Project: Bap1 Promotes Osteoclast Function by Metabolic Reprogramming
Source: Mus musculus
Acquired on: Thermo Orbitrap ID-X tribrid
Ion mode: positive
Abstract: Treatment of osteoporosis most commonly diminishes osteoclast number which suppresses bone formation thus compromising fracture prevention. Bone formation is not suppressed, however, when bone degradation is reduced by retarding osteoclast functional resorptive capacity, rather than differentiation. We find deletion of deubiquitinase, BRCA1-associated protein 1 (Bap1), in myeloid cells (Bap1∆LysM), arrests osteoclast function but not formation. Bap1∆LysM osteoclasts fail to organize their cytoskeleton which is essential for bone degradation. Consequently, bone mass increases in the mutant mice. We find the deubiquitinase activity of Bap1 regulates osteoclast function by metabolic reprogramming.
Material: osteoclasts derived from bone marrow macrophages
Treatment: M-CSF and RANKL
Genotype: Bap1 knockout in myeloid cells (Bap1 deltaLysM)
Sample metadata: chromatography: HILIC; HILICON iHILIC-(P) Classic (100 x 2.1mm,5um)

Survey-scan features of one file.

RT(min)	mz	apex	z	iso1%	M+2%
12.67	99.067	3.7e3	-	-	-
12.67	109.065	3.6e3	-	-	-
12.67	391.671	3.3e3	-	-	-
12.67	171.102	3.1e3	-	-	-
12.67	99.044	2.4e3	-	-	-
12.70	202.924	7.2e3	-	-	-
12.70	179.107	4.7e3	-	-	-
12.70	144.979	4.5e3	-	-	-
12.70	382.869	3.0e3	-	-	-
12.70	324.866	2.5e3	-	-	-
12.70	208.133	2.5e3	-	-	-
12.74	228.196	1.6e4	-	-	-
12.74	111.080	6.3e3	-	-	-
12.74	322.890	4.2e3	-	-	-
12.74	135.055	3.8e3	-	-	-
12.74	162.103	3.6e3	-	-	-
12.74	297.242	3.6e3	-	-	-
12.74	255.159	2.9e3	-	-	-
12.74	201.160	2.1e3	-	-	-
12.77	188.070	5.9e3	-	-	-
12.77	484.827	5.5e3	-	-	-
12.77	540.822	4.6e3	-	-	-
12.77	146.118	4.1e3	-	-	-
12.77	171.121	4.0e3	-	-	-
12.77	119.060	3.7e3	-	-	-
12.77	132.121	3.5e3	-	-	-
12.77	186.124	3.2e3	-	-	-
12.77	252.144	3.2e3	-	-	-
12.77	119.086	2.3e3	-	-	-
12.80	220.935	1.1e5	-	-	-
12.80	115.087	7.9e4	-	-	-
12.80	235.913	2.1e4	-	-	-
12.80	440.863	2.0e4	-	-	-
12.80	133.076	4.3e3	-	-	-
12.80	113.060	4.1e3	-	-	-
12.80	370.863	3.7e3	-	-	-
12.80	167.093	3.4e3	-	-	-
12.80	184.133	3.3e3	-	-	-
12.80	215.128	3.3e3	-	-	-
12.80	108.068	3.1e3	-	-	-
